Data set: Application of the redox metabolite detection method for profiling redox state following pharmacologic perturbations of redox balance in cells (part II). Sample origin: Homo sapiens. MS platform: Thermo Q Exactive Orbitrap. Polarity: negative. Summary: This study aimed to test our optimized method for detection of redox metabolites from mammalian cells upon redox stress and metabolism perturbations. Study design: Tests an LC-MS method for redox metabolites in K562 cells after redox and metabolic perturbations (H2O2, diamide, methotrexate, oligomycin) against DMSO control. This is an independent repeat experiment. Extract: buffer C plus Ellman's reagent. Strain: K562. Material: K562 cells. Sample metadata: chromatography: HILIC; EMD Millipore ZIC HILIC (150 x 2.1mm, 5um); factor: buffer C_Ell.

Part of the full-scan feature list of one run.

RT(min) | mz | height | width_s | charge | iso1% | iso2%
1.91 | 698.518 | 8.7e4 | 6 | - | - | -
1.91 | 503.974 | 8.4e4 | 6 | - | - | -
1.93 | 258.008 | 9.1e5 | 6 | - | - | -
1.93 | 329.234 | 2.2e5 | 6 | - | - | -
1.93 | 528.294 | 6.6e4 | 21 | - | - | -
1.94 | 436.284 | 8.4e5 | 13 | 1 | 22 | -
1.94 | 354.962 | 6.6e5 | 6 | - | - | -
1.94 | 320.102 | 4.6e5 | 9 | - | - | -
1.94 | 281.060 | 2.9e5 | 4 | - | - | -
1.94 | 376.974 | 1.9e5 | 10 | - | - | -
1.94 | 437.268 | 1.9e5 | 11 | - | - | -
1.94 | 356.959 | 1.1e5 | 8 | - | - | -
1.98 | 81.046 | 1.0e6 | 184 | - | - | -
1.98 | 333.593 | 9.2e5 | 6 | - | - | -
1.98 | 396.088 | 6.0e5 | 4 | - | - | -
1.98 | 757.101 | 3.4e5 | 8 | - | - | -
1.98 | 356.077 | 2.6e5 | 6 | - | - | -
1.98 | 273.133 | 2.2e5 | 6 | - | - | -
1.98 | 483.170 | 1.9e5 | 8 | - | - | -
2.00 | 369.069 | 8.1e4 | 6 | - | - | -
2.01 | 158.061 | 1.0e6 | 11 | - | - | -
2.01 | 689.176 | 6.2e5 | 8 | 1 | 47 | 10
2.01 | 74.135 | 5.5e5 | 8 | - | - | -
2.01 | 83.274 | 5.1e5 | 8 | - | - | -
2.01 | 74.005 | 4.8e5 | 11 | - | - | -
2.01 | 74.134 | 4.4e5 | 8 | - | - | -
2.01 | 530.070 | 4.1e5 | 6 | 1 | 13 | -
2.01 | 114.038 | 3.8e5 | 11 | - | - | -
2.01 | 481.314 | 2.3e5 | 16 | - | - | -
2.01 | 305.097 | 2.2e5 | 7 | - | - | -
2.01 | 174.038 | 2.0e5 | 8 | - | - | -
2.01 | 315.081 | 2.0e5 | 10 | - | - | -
2.01 | 422.231 | 2.0e5 | 22 | - | - | -
2.01 | 474.135 | 1.9e5 | 11 | - | - | -
2.03 | 289.119 | 4.8e5 | 9 | - | - | -
2.03 | 433.049 | 2.2e5 | 9 | - | - | -
2.03 | 333.256 | 2.1e5 | 11 | - | - | -
2.03 | 544.179 | 1.1e5 | 11 | - | - | -
2.03 | 389.028 | 6.5e4 | 9 | - | - | -
2.05 | 355.074 | 9.9e5 | 11 | - | - | -
2.05 | 229.135 | 3.9e5 | 10 | - | - | -
2.05 | 767.533 | 3.7e5 | 15 | - | - | -
2.05 | 434.019 | 3.3e5 | 8 | - | - | -
2.05 | 230.997 | 3.1e5 | 5 | - | - | -
2.05 | 332.931 | 2.5e5 | 11 | - | - | -
2.05 | 426.969 | 2.2e5 | 9 | - | - | -
2.07 | 641.214 | 7.3e5 | 6 | 1 | 37 | -
2.08 | 242.176 | 6.0e5 | 6 | 1 | 8 | -
2.08 | 341.282 | 2.5e5 | 12 | - | - | -
2.08 | 185.969 | 2.3e5 | 6 | - | - | -
2.08 | 514.285 | 2.3e5 | 11 | 1 | 31 | -
2.08 | 430.145 | 2.1e5 | 10 | 1 | 40 | -
2.08 | 344.027 | 1.7e5 | 5 | - | - | -
2.08 | 395.066 | 1.1e5 | 3 | - | - | -
2.08 | 340.204 | 1.0e5 | 9 | - | - | -
2.08 | 342.285 | 1.0e5 | 4 | - | - | -
2.08 | 239.060 | 1.0e5 | 9 | - | - | -
2.08 | 671.468 | 9.5e4 | 19 | - | - | -
2.08 | 287.086 | 8.6e4 | 6 | - | - | -
2.08 | 698.517 | 8.6e4 | 13 | - | - | -
2.08 | 226.181 | 6.8e4 | 9 | - | - | -
2.08 | 646.156 | 6.5e4 | 6 | - | - | -
2.08 | 540.331 | 6.3e4 | 6 | - | - | -
2.08 | 303.139 | 6.3e4 | 6 | - | - | -
2.10 | 351.034 | 2.9e5 | 7 | - | - | -
2.10 | 347.244 | 2.3e5 | 9 | 1 | 24 | -
2.12 | 214.018 | 8.8e5 | 9 | - | - | -
2.12 | 255.984 | 8.0e5 | 7 | 1 | 11 | 47
2.12 | 197.996 | 5.6e5 | 6 | - | - | -
2.12 | 393.982 | 2.6e5 | 7 | 1 | 24 | -
2.12 | 700.533 | 2.1e5 | 32 | - | - | -
2.12 | 199.994 | 1.8e5 | 6 | - | - | -
2.12 | 105.046 | 1.6e5 | 84 | - | - | -
2.12 | 281.060 | 1.6e5 | 9 | - | - | -
2.12 | 141.092 | 1.4e5 | 11 | - | - | -
2.12 | 102.056 | 1.2e5 | 11 | - | - | -
2.12 | 224.039 | 9.8e4 | 3 | - | - | -
2.12 | 558.334 | 8.4e4 | 11 | - | - | -
2.12 | 259.948 | 8.4e4 | 6 | - | - | -
2.12 | 674.489 | 8.2e4 | 26 | 1 | 53 | -
2.12 | 346.051 | 7.5e4 | 4 | - | - | -
2.12 | 457.054 | 7.2e4 | 6 | - | - | -
2.12 | 225.008 | 6.8e4 | 4 | - | - | -
2.12 | 523.991 | 6.7e4 | 9 | - | - | -
2.12 | 536.505 | 6.3e4 | 6 | - | - | -
2.12 | 233.093 | 6.1e4 | 9 | - | - | -
2.12 | 334.017 | 6.0e4 | 4 | - | - | -
2.12 | 249.150 | 5.9e4 | 4 | - | - | -
2.14 | 243.975 | 1.7e5 | 6 | - | - | -
2.14 | 289.932 | 9.8e4 | 6 | - | - | -
2.15 | 73.030 | 9.5e5 | 141 | - | - | -
2.15 | 152.989 | 7.9e5 | 28 | - | - | -
2.15 | 155.000 | 2.3e5 | 13 | - | - | -
2.15 | 122.991 | 1.9e5 | 11 | - | - | -
2.15 | 761.551 | 1.8e5 | 17 | - | - | -
2.15 | 159.103 | 1.5e5 | 11 | - | - | -
2.15 | 517.989 | 1.3e5 | 9 | 1 | 27 | 35
2.15 | 185.119 | 1.2e5 | 13 | - | - | -
2.15 | 788.550 | 7.8e4 | 9 | - | - | -
2.15 | 313.120 | 7.6e4 | 11 | - | - | -
2.15 | 521.994 | 7.0e4 | 9 | - | - | -
2.15 | 438.992 | 6.0e4 | 13 | - | - | -
2.17 | 297.896 | 1.7e5 | 8 | - | - | -
2.19 | 171.103 | 7.2e5 | 17 | - | - | -
2.19 | 295.898 | 4.3e5 | 6 | - | - | -
2.19 | 268.065 | 3.9e5 | 8 | 1 | 13 | -
2.19 | 289.923 | 3.5e5 | 5 | - | - | -
2.19 | 203.922 | 2.8e5 | 9 | - | - | -
2.19 | 155.992 | 2.0e5 | 17 | - | - | -
2.19 | 807.600 | 2.0e5 | 32 | - | - | -
2.19 | 874.624 | 1.8e5 | 45 | - | - | -
2.19 | 239.140 | 1.6e5 | 38 | - | - | -
2.19 | 170.028 | 1.6e5 | 11 | - | - | -
2.19 | 780.581 | 1.3e5 | 34 | - | - | -
2.19 | 134.895 | 1.3e5 | 15 | - | - | -
2.19 | 243.171 | 1.3e5 | 5 | - | - | -
2.19 | 758.576 | 1.1e5 | 24 | - | - | -
2.19 | 745.561 | 1.1e5 | 17 | - | - | -
2.19 | 260.493 | 1.0e5 | 8 | - | - | -
2.19 | 198.990 | 9.9e4 | 15 | - | - | -
2.19 | 107.050 | 9.7e4 | 9 | - | - | -
2.19 | 247.930 | 9.5e4 | 4 | - | - | -
2.19 | 143.916 | 8.7e4 | 30 | - | - | -
2.19 | 228.205 | 8.5e4 | 11 | - | - | -
2.19 | 245.933 | 8.5e4 | 4 | - | - | -
2.19 | 261.492 | 8.4e4 | 6 | - | - | -
2.19 | 228.161 | 8.0e4 | 4 | - | - | -
2.19 | 513.994 | 7.1e4 | 6 | - | - | -
2.19 | 228.014 | 6.7e4 | 11 | - | - | -
2.19 | 232.625 | 6.5e4 | 6 | - | - | -
2.19 | 260.994 | 6.2e4 | 6 | - | - | -
2.21 | 291.921 | 3.9e5 | 6 | - | - | -
2.21 | 238.067 | 1.3e5 | 10 | - | - | -
2.21 | 561.971 | 1.2e5 | 6 | - | - | -
2.21 | 231.124 | 1.1e5 | 4 | - | - | -
2.21 | 273.171 | 7.0e4 | 9 | - | - | -
2.23 | 464.302 | 4.9e5 | 4 | 1 | 26 | -
2.23 | 203.558 | 3.9e5 | 6 | - | - | -
2.23 | 254.698 | 3.5e5 | 11 | 3 | 27 | -
2.23 | 372.157 | 3.4e5 | 8 | 1 | 25 | -
2.23 | 185.987 | 2.8e5 | 13 | - | - | -
2.23 | 849.612 | 2.6e5 | 54 | - | - | -
2.23 | 175.098 | 2.4e5 | 9 | - | - | -
2.23 | 207.012 | 2.4e5 | 9 | - | - | -
2.23 | 275.964 | 2.3e5 | 6 | - | - | -
2.23 | 429.629 | 2.2e5 | 9 | 2 | 38 | -
2.23 | 157.087 | 2.0e5 | 11 | - | - | -
2.23 | 349.087 | 2.0e5 | 12 | - | - | -
2.23 | 557.083 | 1.9e5 | 5 | - | - | -
2.23 | 154.087 | 1.8e5 | 17 | - | - | -
2.23 | 117.929 | 1.7e5 | 54 | - | - | -
2.23 | 238.128 | 1.5e5 | 16 | - | - | -
2.23 | 318.986 | 1.4e5 | 9 | - | - | -
2.23 | 272.141 | 1.4e5 | 4 | - | - | -
2.23 | 240.584 | 1.3e5 | 4 | - | - | -
2.23 | 253.145 | 1.2e5 | 4 | - | - | -
2.23 | 145.087 | 1.2e5 | 11 | - | - | -
2.23 | 294.179 | 1.2e5 | 20 | - | - | -
2.23 | 235.134 | 1.1e5 | 11 | - | - | -
2.23 | 499.954 | 1.1e5 | 13 | - | - | -
2.23 | 501.665 | 1.0e5 | 6 | - | - | -
2.23 | 790.539 | 9.9e4 | 17 | - | - | -
2.23 | 319.120 | 9.4e4 | 4 | - | - | -
2.23 | 309.102 | 8.5e4 | 12 | - | - | -
2.23 | 378.242 | 8.3e4 | 11 | - | - | -
2.23 | 273.126 | 7.7e4 | 11 | - | - | -
2.23 | 529.165 | 7.5e4 | 5 | - | - | -
2.23 | 135.045 | 7.1e4 | 11 | - | - | -
2.23 | 224.020 | 6.6e4 | 10 | - | - | -
2.23 | 181.087 | 6.0e4 | 9 | - | - | -
2.25 | 245.130 | 8.0e5 | 6 | 1 | 11 | -
2.25 | 408.124 | 1.1e5 | 5 | - | - | -
2.25 | 301.158 | 7.7e4 | 9 | - | - | -
2.26 | 236.002 | 6.5e5 | 12 | 1 | 8 | -
2.26 | 236.093 | 4.7e5 | 10 | - | - | -
2.26 | 452.096 | 4.6e5 | 9 | 1 | 26 | 9
2.26 | 174.056 | 3.8e5 | 11 | - | - | -
2.26 | 263.576 | 1.9e5 | 5 | - | - | -
2.26 | 236.039 | 1.9e5 | 5 | - | - | -
2.26 | 183.103 | 1.4e5 | 11 | - | - | -
2.26 | 381.124 | 1.4e5 | 6 | - | - | -
2.26 | 277.029 | 1.4e5 | 11 | - | - | -
2.26 | 344.036 | 1.2e5 | 11 | - | - | -
2.26 | 834.590 | 1.1e5 | 24 | - | - | -
2.26 | 548.147 | 1.1e5 | 5 | - | - | -
2.26 | 260.114 | 9.6e4 | 3 | - | - | -
2.26 | 241.145 | 8.7e4 | 9 | - | - | -
2.26 | 365.173 | 8.2e4 | 4 | - | - | -
2.26 | 297.244 | 8.1e4 | 22 | - | - | -
2.26 | 723.521 | 7.6e4 | 17 | - | - | -
2.26 | 364.135 | 7.5e4 | 6 | - | - | -
2.26 | 545.974 | 7.2e4 | 6 | - | - | -
2.26 | 249.150 | 6.9e4 | 13 | - | - | -
2.26 | 295.228 | 6.8e4 | 9 | - | - | -
2.26 | 385.210 | 6.8e4 | 6 | - | - | -
2.26 | 361.224 | 6.8e4 | 6 | - | - | -
2.26 | 302.991 | 6.7e4 | 8 | - | - | -
2.26 | 313.165 | 6.2e4 | 11 | - | - | -
2.26 | 331.188 | 6.0e4 | 4 | - | - | -
2.28 | 279.992 | 2.4e5 | 12 | - | - | -
